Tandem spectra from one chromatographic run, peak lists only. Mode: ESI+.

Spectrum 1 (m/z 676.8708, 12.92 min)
337.001: 100%
404.998: 57%
226.999: 41%
473.011: 35%
271.038: 33%
200.996: 30%
541.002: 25%
407.048: 19%
474.009: 18%
635.008: 18%
471.138: 17%
337.168: 17%
337.047: 16%
432.011: 16%
423.097: 16%
673.735: 16%
337.999: 15%
393.391: 14%
266.011: 13%
587.637: 13%
339.130: 12%
470.927: 12%

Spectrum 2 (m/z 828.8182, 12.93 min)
227.003: 100%
159.002: 44%
352.970: 28%
363.002: 26%
421.991: 19%
295.004: 19%
354.984: 18%
488.971: 18%
490.974: 15%
420.982: 15%
431.015: 15%
763.174: 15%
488.958: 14%
647.467: 14%
135.034: 13%
216.968: 13%
174.975: 13%
200.996: 12%
266.019: 12%
556.998: 12%
694.999: 11%
721.022: 11%

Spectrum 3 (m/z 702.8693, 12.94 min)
226.976: 100%
158.982: 20%
362.968: 20%
294.973: 18%
430.964: 11%
227.978: 11%
216.949: 9%
200.973: 9%
164.164: 6%
363.980: 6%
424.836: 5%
364.970: 5%
432.985: 5%
337.136: 5%
350.320: 5%
249.141: 5%
499.092: 5%
361.989: 5%
245.005: 5%
135.020: 5%
635.584: 5%
441.085: 4%

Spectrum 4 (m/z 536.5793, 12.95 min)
207.122: 100%
273.819: 91%
158.984: 84%
310.854: 80%
150.146: 78%
197.999: 74%
230.948: 72%
130.001: 68%
385.195: 67%
287.032: 62%
200.979: 61%
298.950: 59%
163.011: 58%
363.836: 57%
476.426: 55%
226.979: 52%
393.267: 52%
391.240: 51%
422.349: 51%
333.230: 49%
534.435: 49%
466.328: 48%

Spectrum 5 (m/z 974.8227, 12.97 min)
226.953: 100%
430.917: 92%
498.908: 69%
566.895: 52%
362.935: 50%
702.881: 50%
634.891: 42%
216.934: 24%
174.937: 23%
294.180: 20%
429.921: 20%
243.942: 18%
442.302: 18%
600.800: 18%
296.009: 17%
122.922: 17%
500.899: 17%
567.850: 17%
711.805: 17%
200.954: 16%
270.978: 16%
616.857: 16%

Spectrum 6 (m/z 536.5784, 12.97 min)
536.577: 100%
200.952: 27%
128.961: 19%
307.200: 15%
387.250: 15%
129.989: 14%
263.131: 13%
265.963: 13%
284.301: 13%
293.181: 13%
129.058: 12%
335.218: 12%
403.278: 12%
226.973: 11%
381.798: 11%
283.161: 11%
337.240: 10%
338.073: 10%
426.799: 10%
228.962: 10%
200.103: 9%
533.353: 9%

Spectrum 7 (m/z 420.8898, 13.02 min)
158.963: 100%
226.950: 62%
216.924: 33%
385.212: 20%
419.356: 18%
137.055: 17%
150.130: 17%
359.259: 17%
148.940: 16%
218.914: 16%
217.935: 15%
287.167: 15%
284.915: 15%
285.116: 15%
277.178: 15%
311.150: 15%
307.140: 14%
263.127: 13%
419.283: 12%
217.084: 11%
215.030: 10%
418.232: 10%

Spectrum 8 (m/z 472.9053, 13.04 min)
200.953: 100%
471.337: 90%
135.003: 68%
158.965: 68%
259.055: 68%
200.987: 63%
268.937: 60%
174.949: 59%
240.057: 58%
200.063: 56%
353.193: 56%
253.129: 55%
226.951: 54%
211.091: 53%
177.087: 52%
268.066: 49%
129.991: 48%
340.955: 48%
269.080: 47%
301.122: 46%
443.150: 46%
343.071: 42%

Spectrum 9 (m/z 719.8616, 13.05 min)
226.951: 100%
243.942: 57%
379.919: 37%
362.927: 33%
600.842: 29%
158.963: 22%
378.919: 20%
310.924: 19%
203.992: 18%
230.923: 18%
311.923: 17%
608.869: 17%
380.942: 17%
90.977: 17%
388.162: 17%
242.950: 16%
242.928: 16%
319.163: 16%
420.314: 14%
243.027: 14%
595.129: 14%
640.828: 14%

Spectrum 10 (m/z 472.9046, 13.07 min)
200.952: 100%
158.962: 52%
352.916: 40%
310.918: 36%
134.999: 35%
261.103: 34%
470.333: 31%
335.147: 28%
429.202: 27%
470.364: 27%
471.346: 24%
338.947: 23%
338.101: 20%
340.113: 20%
353.975: 19%
453.283: 19%
407.178: 17%
400.220: 12%
254.908: 12%

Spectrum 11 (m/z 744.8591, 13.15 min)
336.926: 100%
226.949: 62%
472.901: 57%
404.913: 56%
540.887: 42%
608.875: 35%
158.966: 31%
650.866: 29%
200.951: 28%
242.929: 23%
362.926: 19%
430.915: 18%
718.833: 15%
270.963: 14%
385.182: 13%
406.913: 12%
216.927: 11%
405.942: 11%
377.151: 11%
610.862: 11%
609.882: 11%
108.950: 10%

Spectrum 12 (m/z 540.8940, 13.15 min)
200.953: 100%
158.963: 13%
226.949: 12%
201.954: 8%
263.122: 6%
384.776: 6%
455.305: 5%
200.138: 5%
310.940: 5%
174.956: 5%
349.283: 5%
354.135: 5%
377.279: 5%
244.928: 4%
295.108: 4%
330.094: 4%
418.869: 4%
207.093: 4%
336.925: 4%
352.864: 4%
366.239: 4%
202.955: 4%

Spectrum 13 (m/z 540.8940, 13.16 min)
200.953: 100%
226.953: 18%
158.964: 10%
447.912: 9%
135.000: 8%
174.953: 7%
310.926: 7%
430.843: 7%
223.094: 7%
237.112: 6%
200.981: 6%
238.905: 6%
270.868: 6%
294.944: 6%
297.173: 6%
378.921: 6%
539.318: 5%
341.119: 5%
434.847: 5%
190.922: 5%
307.893: 5%
308.889: 5%

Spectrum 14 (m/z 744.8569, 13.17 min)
200.953: 100%
404.917: 82%
336.929: 59%
226.950: 37%
337.936: 25%
362.916: 25%
294.938: 24%
265.976: 19%
650.858: 19%
202.956: 18%
472.898: 18%
588.866: 16%
158.964: 16%
434.884: 16%
273.874: 15%
608.887: 15%
582.909: 15%
306.888: 14%
430.916: 14%
514.897: 14%
355.218: 14%
216.936: 14%

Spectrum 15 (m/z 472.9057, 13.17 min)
200.953: 100%
158.961: 45%
310.931: 18%
225.146: 16%
172.096: 16%
174.955: 16%
226.951: 16%
306.878: 15%
260.119: 14%
118.856: 13%
245.898: 12%
129.988: 11%
307.118: 11%
393.259: 11%
413.393: 11%
132.966: 10%
243.942: 10%
471.321: 9%
471.395: 9%
434.212: 8%
249.154: 8%
210.131: 6%

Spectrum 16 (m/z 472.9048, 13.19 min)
200.952: 100%
198.925: 27%
158.964: 24%
325.203: 24%
322.241: 22%
246.179: 21%
226.957: 20%
167.104: 18%
198.080: 17%
245.122: 17%
437.258: 16%
135.000: 16%
280.891: 16%
201.953: 14%
435.333: 13%
240.912: 12%
334.885: 12%
470.281: 12%
471.322: 12%
335.896: 12%
338.189: 11%
318.796: 10%

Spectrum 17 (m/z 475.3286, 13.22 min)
475.328: 100%
200.949: 18%
135.003: 8%
158.969: 8%
451.249: 7%
220.927: 6%
269.852: 6%
298.889: 6%
388.728: 6%
314.174: 5%
221.221: 5%
226.950: 5%
396.849: 5%
473.327: 5%
194.940: 5%
328.879: 5%
289.100: 5%
264.187: 4%
419.227: 4%
332.828: 4%
354.995: 4%
468.559: 4%

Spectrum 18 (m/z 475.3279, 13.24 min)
475.326: 100%
392.007: 13%
324.849: 11%
341.106: 10%
384.872: 10%
213.050: 9%
234.930: 9%
284.912: 9%
246.899: 9%
318.872: 9%
163.075: 9%
232.912: 8%
272.921: 8%
274.914: 8%
389.160: 8%
200.954: 8%
361.243: 8%
336.885: 8%
410.189: 8%
473.365: 8%
242.919: 7%
250.943: 7%

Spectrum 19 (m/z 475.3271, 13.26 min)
475.321: 100%
417.680: 16%
407.839: 12%
328.897: 11%
262.915: 11%
250.938: 11%
442.762: 10%
442.842: 10%
317.864: 9%
147.021: 9%
334.839: 9%
204.958: 8%
207.135: 8%
360.911: 8%
443.273: 8%
324.885: 7%
188.922: 7%
302.136: 7%
179.227: 6%
292.923: 6%
274.911: 6%
341.423: 6%

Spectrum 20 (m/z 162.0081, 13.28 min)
135.103: 100%
145.076: 38%
121.083: 27%
149.117: 26%
147.079: 19%
146.090: 18%
148.112: 17%
119.077: 16%
131.061: 16%
115.957: 16%
120.095: 16%
118.060: 15%
120.076: 15%
132.081: 15%
134.096: 14%
159.088: 14%
101.947: 12%
98.007: 12%
136.119: 12%
91.050: 12%
116.975: 12%
156.976: 12%

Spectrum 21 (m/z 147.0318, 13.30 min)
135.103: 100%
106.003: 59%
124.014: 40%
134.097: 32%
133.088: 30%
133.962: 18%
120.076: 16%
132.079: 15%
120.011: 15%
118.066: 14%
108.902: 13%
133.071: 12%
136.117: 12%
122.017: 12%
125.969: 12%
140.029: 12%
115.051: 10%
90.043: 8%
108.000: 7%
105.954: 5%
104.003: 5%

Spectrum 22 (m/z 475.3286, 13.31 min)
475.323: 100%
322.880: 22%
209.108: 16%
256.900: 16%
356.885: 16%
249.157: 15%
342.870: 15%
379.001: 15%
324.883: 14%
97.989: 14%
354.888: 12%
390.933: 12%
202.893: 12%
405.155: 11%
134.924: 11%
274.915: 11%
316.844: 11%
451.212: 10%
395.832: 10%
406.209: 9%
371.825: 9%
471.839: 9%

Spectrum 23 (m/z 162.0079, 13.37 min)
135.103: 100%
134.095: 57%
146.084: 52%
148.111: 34%
107.082: 30%
101.950: 30%
97.992: 19%
120.017: 18%
115.960: 17%
147.087: 16%
119.073: 16%
128.959: 16%
131.060: 15%
104.046: 15%
145.076: 15%
120.082: 14%
121.087: 14%
105.057: 14%
134.926: 14%
149.119: 14%
93.069: 13%
158.973: 12%

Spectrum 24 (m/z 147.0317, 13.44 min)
135.103: 100%
124.013: 55%
134.096: 34%
122.027: 23%
106.002: 17%
118.065: 14%
133.961: 12%
125.020: 11%
104.052: 11%
115.057: 10%
97.993: 9%
106.055: 5%
108.085: 5%

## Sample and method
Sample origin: Acropora yongei
MS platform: maXis
This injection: method: C18 UPLC, positive ESI, maXis Q-TOF; material: coral tissue extract; extract: 70% methanol
Data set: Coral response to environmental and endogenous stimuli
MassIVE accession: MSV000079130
